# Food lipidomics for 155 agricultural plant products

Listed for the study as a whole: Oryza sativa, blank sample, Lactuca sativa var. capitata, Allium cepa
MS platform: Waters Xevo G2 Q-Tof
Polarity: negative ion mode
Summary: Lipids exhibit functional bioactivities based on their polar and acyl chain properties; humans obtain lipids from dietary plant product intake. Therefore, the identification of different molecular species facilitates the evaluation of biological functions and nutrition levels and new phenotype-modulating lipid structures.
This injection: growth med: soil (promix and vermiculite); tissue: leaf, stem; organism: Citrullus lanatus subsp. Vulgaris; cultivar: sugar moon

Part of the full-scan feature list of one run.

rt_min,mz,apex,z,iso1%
6.80,696.4671,3.6e2,-,-
6.80,221.8441,3.0e2,-,-
6.80,320.7132,3.2e2,-,-
6.80,144.8819,4.5e2,-,-
6.80,136.0525,2.6e2,-,-
6.80,107.0257,2.2e2,-,-
6.80,938.5358,2.0e2,-,-
6.81,952.5035,2.0e2,-,-
6.82,200.8537,4.2e2,-,-
6.82,670.4678,3.4e2,-,-
6.82,257.8228,2.9e2,-,-
6.82,159.9806,2.8e2,-,-
6.82,123.0500,2.3e2,-,-
6.82,148.0497,2.2e2,-,-
6.82,134.0392,1.9e2,-,-
6.83,1419.9250,5.1e2,-,-
6.83,299.2036,6.1e2,-,-
6.83,127.0489,3.3e2,-,-
6.83,159.9762,2.1e2,-,-
6.84,640.3262,4.4e2,-,-
6.84,692.4387,3.0e2,-,-
6.85,525.4953,4.2e2,-,-
6.86,515.4662,4.4e2,-,-
6.86,959.9778,3.9e2,-,-
6.86,642.3273,3.9e2,-,-
6.86,134.8938,2.0e2,-,-
6.86,485.2798,2.0e2,-,-
6.87,693.4421,4.4e2,-,-
6.87,641.3405,2.6e2,-,-
6.87,137.0336,2.3e2,-,-
6.88,101.9313,2.4e2,-,-
6.88,691.4375,4.4e2,-,-
6.89,671.4725,7.1e2,1,35
6.89,551.5407,3.5e2,-,-
6.89,763.6108,2.9e2,-,-
6.90,551.5499,5.4e2,1,24
6.91,1023.4612,2.2e2,-,-
6.91,150.0663,1.9e2,-,-
6.93,142.8829,3.2e2,-,-
6.93,1419.9325,2.5e2,-,-
6.93,939.5382,2.5e2,-,-
6.93,136.0493,2.1e2,-,-
6.94,670.4486,3.9e2,-,-
6.94,938.5516,3.4e2,-,-
6.95,914.7071,2.6e2,-,-
6.95,320.7167,3.3e2,-,-
6.95,766.6975,3.1e2,-,-
6.95,696.4660,2.2e2,-,-
6.95,756.4420,2.0e2,-,-
6.96,1061.8186,2.0e2,-,-
6.96,693.4546,6.5e2,-,-
6.96,480.4963,3.6e2,-,-
6.96,697.4774,2.6e2,-,-
6.96,951.5253,2.6e2,-,-
6.97,1444.9407,3.0e2,-,-
6.97,257.8229,3.9e2,-,-
6.97,324.7159,2.8e2,-,-
6.97,1059.8146,2.7e2,-,-
6.97,322.7144,2.1e2,-,-
6.97,732.4387,1.9e2,-,-
6.98,692.4415,2.6e2,-,-
6.98,142.8804,2.1e2,-,-
6.98,182.8377,2.8e2,-,-
6.98,485.2865,2.6e2,-,-
6.98,696.4784,2.1e2,-,-
6.98,1443.9413,2.8e2,-,-
6.99,144.9244,2.0e2,-,-
6.99,952.5022,1.9e2,-,-
6.99,691.4372,4.5e2,-,-
6.99,584.5154,3.0e2,-,-
7.00,945.6910,3.0e2,-,-
7.00,670.4684,2.7e2,-,-
7.00,671.4723,6.4e2,-,-
7.00,938.5373,3.4e2,-,-
7.00,142.8844,3.4e2,-,-
7.00,1060.8116,2.6e2,-,-
7.01,320.7176,3.6e2,-,-
7.01,123.0573,2.5e2,-,-
7.01,695.4727,3.7e2,-,-
7.02,144.8791,5.1e2,-,-
7.02,134.0370,2.4e2,-,-
7.03,868.6190,3.0e2,-,-
7.03,938.5510,2.3e2,-,-
7.03,967.6852,2.2e2,1,68
7.03,884.7128,4.4e2,-,-
7.03,670.4572,3.8e2,-,-
7.03,127.0501,2.3e2,-,-
7.03,693.4481,5.0e2,-,-
7.03,577.5604,4.8e2,-,-
7.03,159.9832,2.3e2,-,-
7.03,939.5438,2.2e2,-,-
7.04,144.8821,2.6e2,-,-
7.04,148.0512,2.0e2,-,-
7.04,142.8823,3.1e2,-,-
7.04,1444.9370,2.6e2,-,-
7.04,322.7181,2.3e2,-,-
7.05,106.0412,2.4e2,-,-
7.05,951.5250,1.9e2,-,-
7.05,257.8206,3.6e2,-,-
7.05,1422.9628,3.4e2,-,-
7.05,101.9336,2.3e2,-,-
7.06,221.8421,3.1e2,-,-
7.06,138.0248,3.1e2,-,-
7.07,793.6285,2.8e2,-,-
7.07,102.9315,2.8e2,-,-
7.08,793.6118,4.6e2,-,-
7.08,884.6952,2.1e2,-,-
7.08,123.0559,2.0e2,-,-
7.08,915.7325,4.6e2,-,-
7.08,951.5089,2.2e2,-,-
7.09,286.7505,3.9e2,-,-
7.09,756.4441,2.3e2,-,-
7.09,121.0415,1.9e2,-,-
7.09,134.8955,2.1e2,-,-
7.10,691.4384,4.6e2,-,-
7.10,137.0079,2.9e2,-,-
7.10,1443.9510,4.0e2,-,-
7.10,916.7309,3.9e2,-,-
7.11,144.8820,4.4e2,-,-
7.11,320.7180,3.3e2,-,-
7.11,802.5640,2.3e2,-,-
7.11,221.8410,3.5e2,-,-
7.11,1421.9524,3.1e2,-,-
7.12,938.5265,4.8e2,-,-
7.12,696.4833,3.8e2,-,-
7.12,159.9745,3.2e2,-,-
7.12,142.8835,3.1e2,-,-
7.12,915.7361,2.8e2,-,-
7.12,137.0362,2.4e2,-,-
7.13,136.0519,3.5e2,-,-
7.13,142.8798,2.3e2,-,-
7.14,796.6494,3.4e2,-,-
7.14,110.0428,3.4e2,-,-
7.14,670.4627,2.9e2,-,-
7.14,1449.9519,2.7e2,-,-
7.14,148.0548,2.6e2,-,-
7.14,1422.9416,2.5e2,-,-
7.15,795.6217,6.8e2,-,-
7.15,1446.9362,4.3e2,-,-
7.15,123.0572,3.6e2,-,-
7.15,130.0406,2.6e2,-,-
7.15,967.7490,2.4e2,-,-
7.15,883.6988,4.6e2,-,-
7.16,693.4535,5.5e2,-,-
7.16,937.5345,5.4e2,-,-
7.16,796.6339,3.6e2,-,-
7.16,322.7169,3.0e2,-,-
7.17,968.7496,5.4e2,-,-
7.17,199.8046,4.0e2,-,-
7.17,695.4633,3.8e2,-,-
7.17,243.9029,2.0e2,-,-
7.17,1449.9848,2.7e2,-,-
7.17,672.4814,2.4e2,-,-
7.18,682.5701,5.8e2,-,-
7.18,691.4491,3.8e2,-,-
7.18,754.4257,2.1e2,-,-
7.18,734.4684,2.0e2,-,-
7.18,1446.9558,3.5e2,-,-
7.18,967.7436,3.3e2,-,-
7.18,692.4393,3.0e2,-,-
7.18,953.5268,2.3e2,-,-
7.18,187.9473,2.1e2,-,-
7.18,123.0573,2.1e2,-,-
7.19,951.5057,4.7e2,-,-
7.19,116.9289,2.8e2,-,-
7.20,159.9752,2.3e2,-,-
7.20,479.4890,2.5e2,-,-
7.20,124.0533,2.3e2,-,-
7.20,1449.9576,4.6e2,-,-
7.20,694.4521,3.7e2,-,-
7.21,938.5465,3.7e2,-,-
7.21,221.8414,3.1e2,-,-
7.21,101.9331,2.9e2,-,-
7.21,137.0097,2.0e2,-,-
7.21,1443.9494,3.1e2,-,-
7.21,127.0519,2.5e2,-,-
7.21,187.9376,2.2e2,-,-
7.23,137.0442,3.4e2,-,-
7.23,255.8257,3.0e2,-,-
7.23,133.0373,2.0e2,-,-
7.23,300.2074,2.5e2,-,-
7.24,896.7103,4.2e2,-,-
7.24,320.7200,2.9e2,-,-
7.24,1063.8007,2.2e2,-,-
7.25,819.5847,3.6e2,-,-
7.25,221.8383,2.9e2,-,-
7.25,1450.9790,2.3e2,-,-
7.25,942.7349,2.2e2,-,-
7.26,299.2029,5.5e2,-,-
7.26,123.0571,2.6e2,-,-
7.26,243.8994,4.7e2,-,-
7.26,672.4647,4.1e2,-,-
7.26,148.0531,2.8e2,-,-
7.26,691.4375,4.3e2,-,-
7.26,937.5277,3.5e2,-,-
7.26,124.0518,1.9e2,-,-
7.27,142.8812,4.1e2,-,-
7.27,106.0423,2.3e2,-,-
7.27,1444.9422,2.0e2,-,-
7.28,299.1976,3.9e2,-,-
